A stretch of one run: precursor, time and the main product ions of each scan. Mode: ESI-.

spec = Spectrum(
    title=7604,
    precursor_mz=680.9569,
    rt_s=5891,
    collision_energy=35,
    peak_list=[(281.0722, 308), (593.0455, 158), (607.4738, 137), (621.6230, 221), (634.3006, 280), (635.3453, 347), (637.2435, 290), (661.1681, 177), (662.6260, 1000), (663.5696, 405)]
)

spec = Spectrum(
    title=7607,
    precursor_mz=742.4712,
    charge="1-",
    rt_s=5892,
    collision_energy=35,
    peak_list=[(277.3116, 96), (278.2968, 29), (412.2995, 688), (505.2944, 1000), (506.3302, 410), (695.9097, 30), (697.5043, 24), (702.3854, 35), (723.6961, 71), (724.5632, 110)]
)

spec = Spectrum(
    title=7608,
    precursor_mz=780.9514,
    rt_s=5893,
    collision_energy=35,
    peak_list=[(315.0778, 53), (544.6552, 48), (608.7505, 50), (734.5430, 59), (736.6899, 120), (738.0512, 60), (760.9440, 66), (762.0223, 110), (762.6409, 1000), (763.7545, 189)]
)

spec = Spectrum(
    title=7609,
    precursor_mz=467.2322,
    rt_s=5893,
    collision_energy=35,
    peak_list=[(405.4346, 51), (407.3112, 16), (421.4570, 11), (431.3333, 19), (449.3079, 1000), (450.2943, 191), (451.1940, 48)]
)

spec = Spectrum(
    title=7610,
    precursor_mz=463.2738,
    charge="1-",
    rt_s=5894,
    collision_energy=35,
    peak_list=[(208.9096, 122), (209.9766, 22), (401.4133, 35), (403.2980, 26), (417.4103, 14), (419.3513, 110), (444.7452, 124), (445.4520, 544), (447.3653, 1000), (448.3740, 297)]
)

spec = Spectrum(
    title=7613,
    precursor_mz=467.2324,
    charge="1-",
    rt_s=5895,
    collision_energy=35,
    peak_list=[(213.0111, 13), (405.3984, 43), (409.3989, 11), (423.4389, 66), (431.2524, 15), (448.6917, 85), (449.3213, 1000), (450.3006, 227), (451.2259, 40), (452.4071, 11)]
)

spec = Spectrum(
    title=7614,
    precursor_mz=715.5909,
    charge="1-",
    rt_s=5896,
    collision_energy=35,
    peak_list=[(329.2537, 11), (412.9253, 16), (461.3745, 465), (479.3737, 14), (655.4580, 25), (657.2342, 12), (669.1858, 28), (669.7880, 15), (697.3947, 27), (699.6597, 1000)]
)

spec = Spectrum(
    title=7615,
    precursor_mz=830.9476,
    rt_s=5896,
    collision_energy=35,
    peak_list=[(281.0562, 577), (481.0718, 800), (577.5019, 694), (630.9418, 907), (769.9791, 672), (786.7188, 940), (787.5414, 961), (811.0547, 653), (813.8517, 748), (815.4470, 1000)]
)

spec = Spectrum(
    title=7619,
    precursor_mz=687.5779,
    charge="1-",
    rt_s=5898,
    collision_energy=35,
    peak_list=[(395.2547, 28), (581.0837, 29), (582.1293, 25), (638.4662, 30), (642.0055, 189), (642.8036, 1000), (652.4047, 34), (669.5323, 65), (670.4306, 117), (671.4694, 43)]
)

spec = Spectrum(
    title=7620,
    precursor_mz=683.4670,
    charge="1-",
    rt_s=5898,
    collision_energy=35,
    peak_list=[(253.2874, 227), (255.1676, 286), (277.3020, 1000), (423.3745, 184), (555.4666, 71), (623.4032, 76), (662.9213, 89), (664.3709, 130), (665.1285, 185), (665.7531, 141)]
)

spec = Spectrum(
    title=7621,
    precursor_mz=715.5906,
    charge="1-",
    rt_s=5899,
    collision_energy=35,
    peak_list=[(395.3624, 12), (461.3255, 444), (467.1037, 15), (479.1788, 47), (669.1810, 21), (669.8375, 16), (671.5579, 26), (697.3488, 18), (699.6740, 1000), (700.9257, 12)]
)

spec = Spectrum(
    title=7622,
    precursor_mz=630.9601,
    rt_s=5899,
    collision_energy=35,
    peak_list=[(281.2997, 205), (331.1366, 352), (381.0392, 255), (543.5328, 157), (584.2806, 152), (586.6057, 170), (587.5939, 289), (602.8864, 131), (612.1093, 317), (613.2205, 1000)]
)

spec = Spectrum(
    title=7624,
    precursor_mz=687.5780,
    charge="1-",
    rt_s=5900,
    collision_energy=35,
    peak_list=[(603.4709, 18), (615.4959, 30), (626.6750, 19), (629.2460, 18), (641.5811, 65), (642.6345, 1000), (659.8279, 18), (668.0009, 48), (669.1751, 22), (670.1511, 61)]
)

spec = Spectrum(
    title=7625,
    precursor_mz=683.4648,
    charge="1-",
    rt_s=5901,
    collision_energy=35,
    peak_list=[(253.2325, 208), (255.2252, 514), (277.3227, 1000), (279.1949, 230), (423.3959, 197), (623.4665, 84), (625.5338, 93), (647.2286, 113), (664.5490, 234), (665.4121, 364)]
)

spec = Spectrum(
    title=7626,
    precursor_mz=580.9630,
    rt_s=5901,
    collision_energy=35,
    peak_list=[(281.0471, 248), (331.2001, 338), (518.5714, 266), (519.5535, 451), (521.4891, 318), (523.3869, 314), (536.5905, 393), (537.4085, 391), (562.4755, 962), (563.6072, 1000)]
)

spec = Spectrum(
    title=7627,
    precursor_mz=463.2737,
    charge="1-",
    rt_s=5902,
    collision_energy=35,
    peak_list=[(208.9751, 124), (210.0057, 24), (371.3210, 15), (375.2008, 14), (403.2422, 17), (418.8759, 29), (442.9443, 47), (445.2638, 538), (447.3524, 1000), (448.4181, 325)]
)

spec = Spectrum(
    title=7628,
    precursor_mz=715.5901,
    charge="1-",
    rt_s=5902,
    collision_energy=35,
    peak_list=[(461.4048, 306), (462.4131, 292), (479.1339, 32), (670.5488, 66), (673.2841, 42), (680.2396, 26), (688.2382, 31), (698.4493, 46), (699.7797, 492), (700.6596, 1000)]
)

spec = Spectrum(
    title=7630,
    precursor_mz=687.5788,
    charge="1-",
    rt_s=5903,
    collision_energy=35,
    peak_list=[(433.0612, 18), (625.5842, 22), (641.5494, 1000), (642.1911, 14), (643.6674, 25), (666.9505, 15), (669.4572, 35), (671.1063, 26), (671.9791, 28), (672.5903, 14)]
)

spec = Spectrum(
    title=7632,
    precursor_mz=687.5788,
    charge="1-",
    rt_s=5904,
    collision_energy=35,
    peak_list=[(600.5113, 14), (616.4300, 23), (623.2707, 33), (628.9293, 19), (642.5928, 1000), (643.4346, 49), (644.5292, 50), (668.0619, 14), (670.5570, 17), (671.6624, 70)]
)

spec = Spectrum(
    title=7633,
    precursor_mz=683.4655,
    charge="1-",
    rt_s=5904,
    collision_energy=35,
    peak_list=[(253.2924, 125), (255.2796, 525), (277.3020, 1000), (279.2136, 214), (421.2872, 66), (423.3428, 158), (620.5174, 63), (637.2434, 84), (664.5493, 116), (665.5803, 314)]
)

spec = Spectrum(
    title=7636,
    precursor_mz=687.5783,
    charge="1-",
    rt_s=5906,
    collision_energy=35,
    peak_list=[(489.9289, 15), (607.3552, 19), (626.0582, 15), (627.3196, 16), (641.5871, 1000), (643.0452, 16), (643.8874, 31), (653.5223, 13), (669.4883, 58), (671.2141, 62)]
)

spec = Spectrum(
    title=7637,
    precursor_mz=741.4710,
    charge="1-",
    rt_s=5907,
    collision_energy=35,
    peak_list=[(277.3155, 113), (279.2843, 29), (280.3276, 12), (410.3251, 21), (483.1090, 15), (505.4156, 1000), (696.4634, 12), (697.5540, 36), (723.5473, 31), (733.6070, 11)]
)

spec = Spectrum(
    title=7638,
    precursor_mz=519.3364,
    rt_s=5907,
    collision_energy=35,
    peak_list=[(265.1071, 90), (266.2130, 29), (463.4230, 47), (475.3196, 201), (476.4560, 94), (477.3426, 30), (501.3892, 1000), (502.4284, 313), (503.4177, 319), (504.3826, 163)]
)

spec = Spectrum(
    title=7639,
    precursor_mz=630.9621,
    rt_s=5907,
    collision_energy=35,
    peak_list=[(219.1046, 213), (280.9544, 439), (330.7566, 264), (359.2169, 392), (431.0004, 358), (570.5148, 235), (584.0521, 278), (611.0536, 258), (612.6656, 1000), (613.9268, 377)]
)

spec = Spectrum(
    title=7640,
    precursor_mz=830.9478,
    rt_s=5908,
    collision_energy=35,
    peak_list=[(331.1439, 551), (577.3458, 356), (663.5541, 255), (770.1578, 370), (776.6887, 435), (784.5180, 262), (810.6041, 285), (812.7835, 442), (813.7766, 1000), (815.4404, 310)]
)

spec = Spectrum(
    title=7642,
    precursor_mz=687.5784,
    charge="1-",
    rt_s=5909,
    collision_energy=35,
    peak_list=[(315.3268, 13), (434.2733, 16), (627.5483, 20), (629.6608, 15), (641.0742, 46), (641.7330, 1000), (643.5522, 36), (667.1070, 11), (669.2531, 128), (671.2044, 21)]
)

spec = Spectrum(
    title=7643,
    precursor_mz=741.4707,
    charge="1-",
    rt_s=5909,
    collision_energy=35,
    peak_list=[(253.2291, 15), (277.2737, 89), (410.2615, 22), (413.2954, 21), (505.2819, 1000), (694.9018, 17), (696.8226, 18), (697.8057, 18), (722.5504, 22), (723.4695, 44)]
)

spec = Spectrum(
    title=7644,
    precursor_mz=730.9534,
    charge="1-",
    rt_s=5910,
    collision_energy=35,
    peak_list=[(281.1006, 1000), (331.0769, 591), (362.1119, 367), (380.7034, 335), (431.0812, 624), (531.0197, 475), (662.5042, 468), (671.8585, 363), (711.9080, 434), (713.3137, 959)]
)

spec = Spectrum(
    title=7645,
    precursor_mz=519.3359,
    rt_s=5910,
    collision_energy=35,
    peak_list=[(264.9485, 149), (459.3878, 40), (463.4011, 34), (474.7606, 35), (475.4380, 418), (476.4307, 110), (501.3522, 1000), (502.5377, 448), (503.4902, 409), (504.3810, 162)]
)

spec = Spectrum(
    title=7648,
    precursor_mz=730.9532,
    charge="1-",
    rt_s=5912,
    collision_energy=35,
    peak_list=[(219.2589, 322), (281.2090, 1000), (331.0984, 425), (431.2548, 285), (481.1529, 484), (624.3160, 283), (642.6467, 331), (684.5941, 373), (712.3830, 923), (713.4318, 500)]
)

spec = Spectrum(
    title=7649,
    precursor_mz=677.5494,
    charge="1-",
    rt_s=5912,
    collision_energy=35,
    peak_list=[(593.0132, 68), (613.0467, 126), (615.7607, 139), (616.8509, 65), (619.7298, 79), (631.2275, 84), (633.4035, 333), (641.4428, 197), (657.9687, 94), (659.7302, 1000)]
)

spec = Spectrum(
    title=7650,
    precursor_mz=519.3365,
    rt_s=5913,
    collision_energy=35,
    peak_list=[(265.0928, 149), (266.1788, 26), (465.3877, 19), (475.3664, 369), (476.3624, 183), (478.8872, 24), (501.4446, 1000), (502.4527, 417), (503.3398, 390), (504.4454, 161)]
)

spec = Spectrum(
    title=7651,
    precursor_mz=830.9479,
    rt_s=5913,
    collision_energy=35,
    peak_list=[(331.0686, 521), (553.1556, 581), (577.5906, 579), (776.8900, 405), (784.4762, 938), (786.5488, 771), (787.5157, 496), (811.0801, 440), (813.5379, 1000), (815.9151, 452)]
)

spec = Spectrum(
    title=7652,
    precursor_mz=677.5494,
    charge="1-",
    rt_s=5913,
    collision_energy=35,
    peak_list=[(563.5958, 89), (616.6722, 102), (617.7625, 182), (619.5505, 230), (621.6581, 135), (633.6164, 78), (635.5454, 308), (643.5131, 193), (660.6169, 86), (661.6772, 1000)]
)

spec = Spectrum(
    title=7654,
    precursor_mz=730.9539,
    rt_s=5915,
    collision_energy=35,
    peak_list=[(281.1821, 1000), (331.1638, 293), (381.0737, 645), (457.2397, 297), (618.0446, 285), (684.6155, 278), (687.6142, 514), (712.5473, 529), (713.6103, 591), (714.5815, 258)]
)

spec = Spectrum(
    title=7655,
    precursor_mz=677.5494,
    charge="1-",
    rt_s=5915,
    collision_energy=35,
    peak_list=[(613.1161, 142), (615.6834, 729), (631.5237, 142), (632.8776, 272), (633.5787, 552), (641.5796, 272), (643.2443, 173), (657.0618, 130), (659.0817, 350), (659.7446, 1000)]
)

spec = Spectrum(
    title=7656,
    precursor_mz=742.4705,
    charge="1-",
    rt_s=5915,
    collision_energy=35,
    peak_list=[(277.2477, 115), (278.2783, 32), (412.2569, 771), (505.2863, 1000), (506.3298, 503), (696.5599, 33), (697.4370, 57), (723.9702, 89), (724.8358, 72), (733.5060, 34)]
)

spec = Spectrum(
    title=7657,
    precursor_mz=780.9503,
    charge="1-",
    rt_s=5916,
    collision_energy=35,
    peak_list=[(531.1465, 64), (694.3652, 122), (706.7070, 61), (708.7460, 91), (721.4496, 97), (722.9132, 65), (733.9986, 60), (735.4608, 72), (736.6192, 79), (762.5540, 1000)]
)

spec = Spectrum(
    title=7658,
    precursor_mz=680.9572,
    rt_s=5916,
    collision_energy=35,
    peak_list=[(280.9194, 249), (380.9409, 517), (431.1862, 269), (564.7889, 433), (577.0352, 264), (591.3585, 269), (620.5312, 396), (634.6817, 408), (662.6711, 1000), (663.5529, 464)]
)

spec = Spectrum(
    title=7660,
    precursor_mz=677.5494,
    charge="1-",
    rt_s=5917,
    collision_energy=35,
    peak_list=[(615.7007, 291), (617.7726, 107), (619.6653, 135), (631.4208, 224), (633.5790, 491), (641.7141, 111), (643.4743, 117), (656.9782, 104), (659.5556, 1000), (660.4358, 94)]
)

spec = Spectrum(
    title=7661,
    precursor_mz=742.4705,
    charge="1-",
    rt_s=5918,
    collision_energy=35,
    peak_list=[(277.2128, 99), (278.2844, 36), (394.2424, 21), (412.3203, 685), (413.4802, 20), (505.2943, 1000), (506.3887, 373), (698.7212, 26), (723.5361, 34), (724.4428, 100)]
)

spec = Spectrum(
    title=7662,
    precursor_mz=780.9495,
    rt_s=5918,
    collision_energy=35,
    peak_list=[(381.1038, 46), (497.7449, 36), (590.2330, 32), (631.2513, 33), (735.5198, 78), (736.4681, 112), (746.4149, 61), (761.1828, 112), (762.6025, 1000), (763.4704, 78)]
)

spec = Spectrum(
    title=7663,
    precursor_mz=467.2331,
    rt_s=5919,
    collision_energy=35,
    peak_list=[(405.4229, 52), (421.3174, 15), (423.3928, 34), (431.3647, 23), (449.2805, 1000), (450.2924, 214), (451.2537, 38), (452.3085, 13)]
)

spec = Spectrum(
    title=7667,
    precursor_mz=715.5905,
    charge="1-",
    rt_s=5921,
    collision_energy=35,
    peak_list=[(461.3221, 456), (479.3614, 52), (610.7982, 11), (669.6219, 39), (697.0286, 13), (697.6824, 21), (699.5660, 1000)]
)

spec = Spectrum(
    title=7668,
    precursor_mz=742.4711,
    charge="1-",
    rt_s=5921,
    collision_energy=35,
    peak_list=[(277.3221, 101), (278.2375, 23), (412.2270, 617), (486.8199, 20), (505.2782, 1000), (506.3160, 456), (697.3790, 58), (698.6485, 36), (723.7800, 37), (724.7075, 73)]
)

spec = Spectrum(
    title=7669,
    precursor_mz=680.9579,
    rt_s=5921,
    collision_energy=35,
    peak_list=[(331.2973, 123), (531.2592, 82), (578.1918, 91), (620.6442, 130), (636.2643, 115), (637.6857, 151), (644.5057, 108), (646.5881, 84), (662.7039, 1000), (663.6816, 558)]
)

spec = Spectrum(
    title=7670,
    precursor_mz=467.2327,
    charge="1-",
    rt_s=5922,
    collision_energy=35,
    peak_list=[(423.3886, 51), (431.3784, 16), (449.2817, 1000), (450.3947, 253), (451.3850, 43)]
)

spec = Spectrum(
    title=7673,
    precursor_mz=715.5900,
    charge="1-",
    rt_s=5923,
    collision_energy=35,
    peak_list=[(461.4244, 381), (479.3622, 41), (600.8542, 10), (655.3721, 12), (669.2695, 46), (697.4288, 24), (699.6262, 1000)]
)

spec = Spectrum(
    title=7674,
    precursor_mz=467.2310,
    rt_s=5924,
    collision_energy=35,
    peak_list=[(212.9950, 13), (405.4884, 48), (407.4668, 14), (421.4248, 18), (422.8448, 14), (423.4582, 42), (449.2625, 1000), (450.3722, 218), (451.3608, 41), (452.2592, 13)]
)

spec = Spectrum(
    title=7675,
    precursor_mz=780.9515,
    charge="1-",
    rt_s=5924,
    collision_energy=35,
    peak_list=[(380.9517, 47), (581.0103, 64), (631.4660, 53), (634.7677, 46), (712.4352, 51), (734.2011, 89), (746.6269, 49), (762.0124, 48), (762.6559, 1000), (763.5092, 75)]
)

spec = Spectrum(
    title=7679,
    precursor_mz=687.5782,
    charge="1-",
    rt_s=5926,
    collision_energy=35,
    peak_list=[(357.9631, 28), (467.3410, 36), (484.7803, 19), (577.4127, 36), (600.0883, 21), (620.3572, 25), (630.3809, 20), (642.6112, 1000), (644.4311, 25), (670.4984, 62)]
)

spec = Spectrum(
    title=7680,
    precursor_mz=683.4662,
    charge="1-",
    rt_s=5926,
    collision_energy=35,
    peak_list=[(253.2096, 350), (255.2209, 1000), (279.2961, 267), (421.1649, 213), (423.0867, 231), (431.2197, 122), (623.5026, 345), (637.4833, 178), (664.6069, 507), (665.7014, 721)]
)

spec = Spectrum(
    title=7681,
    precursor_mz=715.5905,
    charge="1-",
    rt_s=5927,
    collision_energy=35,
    peak_list=[(461.4320, 418), (479.2998, 25), (657.3963, 11), (669.1370, 18), (669.7469, 30), (671.2708, 13), (679.3388, 13), (697.3682, 35), (699.6205, 1000)]
)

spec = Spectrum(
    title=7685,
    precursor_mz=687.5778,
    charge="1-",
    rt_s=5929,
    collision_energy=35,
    peak_list=[(414.0258, 22), (578.4662, 23), (628.2606, 33), (641.3389, 41), (642.1784, 171), (642.7944, 1000), (644.5222, 35), (670.4756, 53), (671.4474, 29), (672.6911, 60)]
)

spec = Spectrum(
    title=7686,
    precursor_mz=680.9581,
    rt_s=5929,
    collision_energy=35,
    peak_list=[(280.9715, 203), (469.4139, 158), (618.8530, 176), (621.0267, 117), (634.3001, 289), (634.9804, 132), (636.5231, 128), (661.1622, 160), (662.7599, 1000), (663.7426, 458)]
)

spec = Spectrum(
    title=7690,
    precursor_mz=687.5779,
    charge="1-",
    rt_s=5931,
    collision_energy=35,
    peak_list=[(433.3738, 27), (626.3212, 17), (629.6159, 19), (641.5759, 1000), (642.1937, 18), (643.5690, 17), (651.3688, 24), (669.2970, 53), (670.8547, 21), (671.5469, 19)]
)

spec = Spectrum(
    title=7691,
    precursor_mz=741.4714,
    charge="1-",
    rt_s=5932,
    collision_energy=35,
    peak_list=[(253.1968, 18), (277.2338, 102), (410.3133, 25), (411.3130, 16), (413.2504, 39), (505.3872, 1000), (637.0898, 12), (681.5257, 12), (697.6762, 14), (723.6334, 28)]
)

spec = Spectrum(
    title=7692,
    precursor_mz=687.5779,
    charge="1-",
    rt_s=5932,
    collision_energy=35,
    peak_list=[(581.1612, 20), (600.5786, 20), (627.4669, 61), (641.5772, 141), (642.6311, 1000), (644.9631, 34), (669.3939, 21), (670.2856, 54), (671.6600, 27), (672.6750, 27)]
)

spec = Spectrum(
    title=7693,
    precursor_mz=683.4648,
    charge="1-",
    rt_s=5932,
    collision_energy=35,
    peak_list=[(255.3008, 361), (277.2917, 1000), (279.2177, 187), (423.4146, 93), (623.3430, 92), (637.3727, 132), (638.9627, 183), (639.7372, 122), (664.8438, 227), (665.5307, 239)]
)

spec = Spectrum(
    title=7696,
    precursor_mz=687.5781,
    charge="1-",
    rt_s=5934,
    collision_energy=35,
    peak_list=[(281.3506, 36), (432.2092, 15), (441.4238, 14), (597.6558, 12), (599.3674, 13), (627.4260, 22), (641.6689, 1000), (643.6685, 17), (669.6956, 33), (671.9250, 22)]
)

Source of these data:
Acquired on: LTQ-FT (Thermo Fisher Scientific)
This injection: blank or medium control
Project: LC-MS analysis of parsley
Repository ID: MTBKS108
